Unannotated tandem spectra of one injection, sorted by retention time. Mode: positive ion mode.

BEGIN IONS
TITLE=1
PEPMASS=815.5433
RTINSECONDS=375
537.395 100
538.397 42
539.393 19
540.399 5
301.143 4
457.164 3
533.208 2
302.138 2
535.240 2
534.373 2
END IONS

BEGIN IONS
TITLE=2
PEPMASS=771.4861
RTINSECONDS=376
771.486 100
149.997 19
357.147 18
570.743 18
360.824 18
94.985 17
282.953 17
537.402 17
255.940 17
329.979 17
405.839 17
301.082 17
314.192 15
422.219 15
562.792 15
412.805 15
318.160 14
301.140 13
431.421 13
284.263 13
385.136 13
360.915 13
476.940 13
107.967 12
540.413 12
523.270 12
569.127 12
535.202 11
684.435 11
300.077 11
538.388 11
422.150 10
551.326 10
683.394 10
639.432 10
522.228 9
END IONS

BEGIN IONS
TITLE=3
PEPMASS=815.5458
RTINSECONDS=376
537.395 100
538.396 43
539.391 15
540.409 5
301.143 4
533.216 2
470.183 2
END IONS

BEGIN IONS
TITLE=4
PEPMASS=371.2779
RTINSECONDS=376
371.276 100
324.323 24
95.086 14
115.089 14
301.748 14
105.070 11
311.724 11
185.026 11
265.240 10
368.738 10
283.274 10
325.339 10
279.049 9
369.721 7
302.149 6
192.027 4
END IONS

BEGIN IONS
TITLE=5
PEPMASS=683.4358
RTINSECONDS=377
683.432 100
435.212 8
259.114 6
193.195 6
133.063 5
221.248 5
597.315 5
680.464 5
681.314 5
292.918 5
550.102 5
184.111 5
473.919 5
173.084 4
224.940 4
512.206 4
557.275 4
331.164 4
418.449 4
482.170 4
643.338 4
483.167 4
183.087 4
315.167 4
531.180 4
229.090 4
420.185 4
514.181 4
619.910 4
262.770 4
405.975 4
490.443 4
133.979 4
187.108 4
243.138 4
419.170 4
END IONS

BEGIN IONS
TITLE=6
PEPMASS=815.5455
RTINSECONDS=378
537.395 100
538.398 59
539.395 15
301.139 10
540.398 7
302.146 4
540.329 4
537.316 4
360.121 4
453.923 3
197.969 3
533.186 3
355.205 3
470.041 3
148.958 3
510.609 3
565.818 3
622.147 3
303.157 3
371.157 3
393.840 3
503.822 3
536.468 3
537.072 3
401.688 3
457.381 3
510.424 3
609.287 3
538.477 3
580.344 3
271.281 3
340.771 3
502.443 3
537.252 3
214.832 3
285.728 3
END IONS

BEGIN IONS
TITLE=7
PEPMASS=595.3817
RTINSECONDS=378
595.380 100
509.275 12
184.111 5
155.070 5
199.097 4
127.041 4
257.161 3
338.266 3
548.917 3
233.075 3
511.282 3
168.883 3
279.056 3
347.164 3
177.144 3
214.115 3
510.272 3
112.049 3
183.012 3
384.414 3
156.086 3
406.164 3
227.124 3
262.109 3
528.473 3
171.064 3
243.120 3
555.000 3
385.173 3
489.241 3
155.031 3
163.915 3
216.089 3
348.163 3
321.880 3
565.188 3
END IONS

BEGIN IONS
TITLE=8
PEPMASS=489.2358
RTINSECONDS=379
404.183 100
363.121 57
405.185 30
281.114 14
364.126 12
345.125 10
365.138 8
419.181 8
279.066 7
366.883 6
346.116 5
322.146 5
167.111 5
207.069 5
134.909 5
344.064 5
260.999 4
232.070 4
263.125 4
375.114 4
183.915 4
361.445 4
153.013 4
225.275 4
405.261 4
415.203 4
303.102 4
122.102 4
237.123 4
368.142 4
177.966 4
227.962 4
409.057 4
439.195 4
294.139 4
329.026 4
END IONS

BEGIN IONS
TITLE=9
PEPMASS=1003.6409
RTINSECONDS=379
404.183 100
489.237 96
490.239 35
363.119 35
405.192 31
364.121 16
344.125 10
406.192 8
491.244 7
371.156 4
489.048 4
492.142 4
488.190 4
699.829 3
162.887 3
386.172 3
537.382 3
382.166 3
402.918 3
261.864 3
266.305 3
365.122 3
385.977 3
403.946 3
265.283 3
330.739 3
383.264 3
451.040 3
487.443 3
277.012 3
285.796 3
306.350 3
330.359 3
332.715 3
389.693 3
418.975 3
END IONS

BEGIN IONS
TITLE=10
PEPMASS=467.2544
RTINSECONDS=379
281.118 100
282.119 30
323.130 25
295.131 22
324.133 8
283.119 6
254.127 6
185.088 6
325.138 5
253.121 5
296.135 4
237.128 4
239.152 4
293.222 4
132.843 4
326.065 4
384.980 4
267.147 3
163.068 3
465.329 3
115.861 3
210.015 3
279.944 3
147.111 3
209.098 3
284.156 3
155.098 3
210.193 3
268.130 3
111.944 3
225.104 3
227.269 3
418.177 3
212.941 3
254.728 3
281.042 3
END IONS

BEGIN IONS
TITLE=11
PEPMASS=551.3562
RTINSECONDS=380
551.355 100
465.245 6
227.120 6
199.099 5
184.104 3
231.080 3
260.122 3
285.748 3
142.068 3
243.111 3
310.254 3
327.137 3
214.119 3
313.180 3
357.268 3
382.221 3
271.149 3
401.241 3
215.093 3
431.220 3
111.037 3
420.100 3
441.078 3
110.095 3
218.074 3
466.245 3
473.877 3
397.090 3
140.071 2
226.981 2
360.208 2
371.169 2
145.040 2
287.152 2
155.066 2
171.062 2
END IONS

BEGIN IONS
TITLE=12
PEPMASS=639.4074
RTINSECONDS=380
639.400 100
537.388 44
247.049 26
248.214 23
216.985 22
155.071 21
301.134 20
139.072 20
171.065 19
359.155 18
315.178 18
391.203 18
363.115 17
373.028 17
214.110 16
417.184 16
375.669 16
404.170 16
577.118 16
459.107 15
174.090 15
177.112 15
335.268 15
408.188 15
348.166 14
405.194 14
538.398 14
419.231 14
502.693 14
575.365 14
343.189 13
263.209 13
482.145 13
551.364 13
637.446 13
243.114 12
END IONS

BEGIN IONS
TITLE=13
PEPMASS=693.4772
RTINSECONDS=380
693.477 100
419.188 16
301.129 13
305.912 12
117.092 11
102.949 11
635.453 11
229.850 11
335.880 10
343.230 10
443.204 10
287.136 10
256.890 10
343.123 9
428.240 9
456.178 9
516.097 9
539.423 9
302.150 9
490.299 9
536.151 9
525.289 8
347.131 8
381.279 8
407.762 8
422.760 8
537.373 8
310.279 7
538.402 7
312.305 7
295.229 7
420.165 7
580.408 7
684.566 7
282.270 6
528.839 6
END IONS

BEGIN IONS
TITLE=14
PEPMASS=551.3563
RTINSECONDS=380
551.352 100
199.097 9
111.043 8
171.059 7
465.249 7
127.037 7
287.148 6
303.140 6
188.068 5
479.266 5
112.048 5
156.075 5
215.088 5
425.210 4
359.914 4
101.862 4
426.223 4
320.981 4
536.474 3
142.060 3
218.090 3
370.916 3
169.090 3
183.095 3
171.826 3
133.882 3
171.083 3
173.070 3
216.104 3
107.098 3
139.011 3
200.101 3
405.222 3
152.054 3
345.335 3
155.066 3
END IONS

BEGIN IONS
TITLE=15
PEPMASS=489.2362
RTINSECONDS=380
404.186 100
363.123 42
405.193 34
406.191 28
404.235 24
372.317 20
422.265 20
148.090 19
244.195 18
349.144 18
149.014 18
281.126 17
180.126 16
320.258 16
433.810 16
282.909 15
387.323 15
175.026 15
344.130 15
343.110 14
487.352 14
451.146 14
367.135 13
383.151 13
295.147 13
347.164 13
404.437 13
240.110 12
322.130 12
265.114 12
366.255 12
327.050 12
287.980 11
301.040 11
364.111 11
386.181 11
END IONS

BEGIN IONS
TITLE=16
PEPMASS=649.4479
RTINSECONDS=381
649.447 100
481.282 6
314.906 6
267.066 5
647.297 5
132.988 5
178.118 5
600.457 5
251.151 5
371.167 5
301.147 4
539.511 4
347.383 4
420.132 4
312.129 4
638.160 4
580.149 4
647.622 4
572.423 3
619.266 3
647.332 3
298.123 3
421.239 3
483.308 3
503.283 3
646.730 3
643.005 3
356.986 3
548.740 3
227.167 3
429.279 3
605.427 3
643.985 3
646.285 3
375.260 3
491.520 3
END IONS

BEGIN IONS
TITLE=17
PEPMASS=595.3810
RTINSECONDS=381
595.379 100
331.171 24
155.065 23
509.265 16
260.873 14
285.133 13
578.912 12
265.144 12
120.996 11
315.188 11
310.177 10
454.462 10
372.167 10
303.140 10
412.235 10
565.265 10
578.156 10
216.098 9
243.120 9
506.167 9
304.962 9
314.934 9
471.169 9
592.747 9
278.209 9
371.142 9
392.858 9
328.120 9
503.108 9
186.097 8
214.130 8
271.137 8
449.824 8
475.160 8
544.418 8
545.119 8
END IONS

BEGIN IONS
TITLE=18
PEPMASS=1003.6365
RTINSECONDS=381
489.236 100
404.186 71
363.120 55
490.239 26
405.184 16
371.152 14
537.216 12
405.226 12
265.964 11
122.060 11
491.239 10
220.940 9
231.059 9
405.086 9
489.140 9
345.183 9
663.064 9
228.013 9
300.916 9
439.141 9
515.894 9
184.209 8
192.944 8
309.133 8
364.117 8
286.947 8
322.988 8
490.297 8
537.396 8
480.852 8
487.246 8
516.061 8
322.148 7
386.166 7
406.202 7
366.129 7
END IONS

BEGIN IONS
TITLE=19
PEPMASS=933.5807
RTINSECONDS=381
537.393 100
538.389 44
419.188 40
249.932 21
421.142 21
363.836 20
608.124 20
537.313 20
639.850 20
415.024 18
422.196 18
666.934 18
385.387 18
421.227 18
472.517 18
582.361 17
923.250 17
539.372 16
310.044 16
326.906 16
420.183 16
402.099 16
539.414 16
300.885 15
141.123 14
374.035 14
158.959 14
541.658 14
553.352 14
301.161 14
191.044 13
418.315 13
865.563 13
371.162 12
476.115 12
424.259 12
END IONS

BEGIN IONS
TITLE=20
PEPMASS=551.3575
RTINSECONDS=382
551.353 100
310.030 20
142.054 15
287.146 15
313.172 15
510.465 15
204.952 14
465.282 14
178.118 13
171.070 13
485.204 13
371.160 12
186.091 12
197.057 12
303.144 12
299.874 11
548.382 11
371.073 11
111.049 11
171.039 11
345.206 11
358.183 11
518.537 10
202.968 10
465.226 10
318.831 10
543.703 10
188.065 9
300.029 9
466.283 9
357.148 8
224.043 8
230.844 8
373.143 8
412.296 8
457.173 8
END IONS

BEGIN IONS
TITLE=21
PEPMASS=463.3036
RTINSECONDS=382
463.304 100
111.042 9
112.047 9
243.083 9
323.132 8
184.104 8
243.136 7
281.121 7
337.167 7
191.041 7
385.277 7
377.194 7
461.310 7
260.038 7
283.006 7
284.851 7
450.829 7
111.106 6
451.937 6
386.998 6
378.190 6
148.958 5
205.034 5
148.105 5
171.065 5
357.140 5
376.155 3
419.117 3
139.072 3
389.037 3
351.935 2
438.682 2
END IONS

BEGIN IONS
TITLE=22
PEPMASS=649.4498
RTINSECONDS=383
649.456 100
311.285 43
246.905 42
482.210 36
487.232 35
410.766 32
534.213 32
405.149 31
417.213 29
600.906 29
417.148 26
447.215 26
647.277 26
375.245 25
535.317 25
397.225 24
534.700 24
315.181 22
278.893 21
441.810 18
572.323 18
461.178 17
537.354 15
285.934 14
647.480 14
472.254 13
276.052 12
538.393 12
531.860 8
220.911 4
END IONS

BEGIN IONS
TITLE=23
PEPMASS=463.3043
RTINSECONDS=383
463.306 100
156.077 21
255.017 12
385.332 11
199.092 11
383.186 11
168.015 10
287.963 10
178.982 10
282.986 10
155.071 10
242.277 10
310.079 10
367.146 10
407.240 10
125.060 9
401.174 9
215.090 9
279.039 9
377.260 9
377.183 9
384.165 9
180.145 8
365.141 8
417.131 8
224.976 8
281.131 8
300.112 8
118.852 8
374.305 8
392.093 8
295.120 7
363.134 7
407.818 7
277.960 7
158.966 7
END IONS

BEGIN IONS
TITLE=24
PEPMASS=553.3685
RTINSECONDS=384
551.355 100
364.072 31
465.256 25
283.264 21
519.340 21
303.140 20
282.950 19
315.326 19
496.785 19
127.045 18
548.778 18
107.971 18
200.103 18
438.228 17
265.183 16
321.056 16
425.215 16
250.102 16
550.649 15
553.364 15
161.091 15
313.181 14
525.089 13
342.994 12
216.104 12
465.217 12
544.938 11
371.181 11
406.224 10
545.087 9
344.079 6
111.879 5
551.275 4
END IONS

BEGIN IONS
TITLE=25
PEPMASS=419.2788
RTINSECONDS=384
419.278 100
293.135 19
398.166 13
171.065 12
185.918 10
199.091 10
221.056 10
225.042 10
309.137 9
235.198 9
295.041 9
278.076 9
217.105 8
292.118 8
333.176 5
416.489 4
312.987 3
END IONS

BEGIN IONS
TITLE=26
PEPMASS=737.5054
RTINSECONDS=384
737.506 100
226.963 25
438.345 19
208.937 17
409.234 17
588.800 17
537.401 17
233.075 17
244.176 17
439.892 17
472.241 16
387.899 16
440.431 16
234.996 14
578.008 14
538.425 14
227.125 13
328.885 13
348.170 13
327.925 12
529.183 12
679.498 12
675.473 11
735.496 11
735.550 11
735.458 10
303.241 8
333.906 8
220.934 8
305.254 8
555.719 7
728.281 7
641.457 6
388.142 4
197.010 2
614.716 2
END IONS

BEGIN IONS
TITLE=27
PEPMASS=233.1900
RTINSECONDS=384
233.194 100
145.078 64
217.166 54
193.090 41
201.135 36
218.980 18
174.221 15
155.086 9
END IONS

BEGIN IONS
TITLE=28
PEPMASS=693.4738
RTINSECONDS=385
693.476 100
371.168 20
274.889 17
535.685 13
525.284 12
681.714 12
477.314 12
504.175 12
275.239 12
538.382 11
589.630 11
294.928 11
372.163 11
217.000 11
461.127 11
357.147 10
179.054 10
98.914 10
501.230 9
566.822 9
651.430 9
292.210 8
323.231 8
503.153 8
151.113 8
248.866 7
517.033 7
263.933 7
366.239 7
526.142 7
568.828 7
529.796 6
657.923 6
691.477 6
634.795 5
262.922 5
END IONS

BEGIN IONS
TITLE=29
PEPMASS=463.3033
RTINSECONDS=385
463.305 100
117.981 41
319.887 40
236.904 38
269.955 35
240.989 35
243.141 30
371.165 30
385.299 29
245.079 28
322.992 27
355.119 27
417.871 25
383.143 21
379.172 21
460.297 20
401.177 18
460.333 18
365.147 17
398.169 17
419.186 17
309.000 16
209.087 11
215.089 11
437.178 9
438.970 8
END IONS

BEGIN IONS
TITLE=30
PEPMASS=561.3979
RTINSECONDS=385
440.773 100
225.062 96
512.797 96
559.388 96
281.124 92
371.165 90
442.211 90
439.132 86
394.216 80
185.064 74
323.149 74
388.263 74
247.215 72
450.301 68
323.124 62
293.887 60
476.228 60
379.936 58
224.069 54
409.049 54
550.182 54
448.963 50
388.103 48
256.083 30
END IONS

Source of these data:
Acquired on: maXis
This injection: run type: standard; material: natural product library compound MLS001141389; method: Bruker maXis qTOF, positive ESI, C18 reversed phase LC-MS/MS
Dataset: NIH Natural Products Library
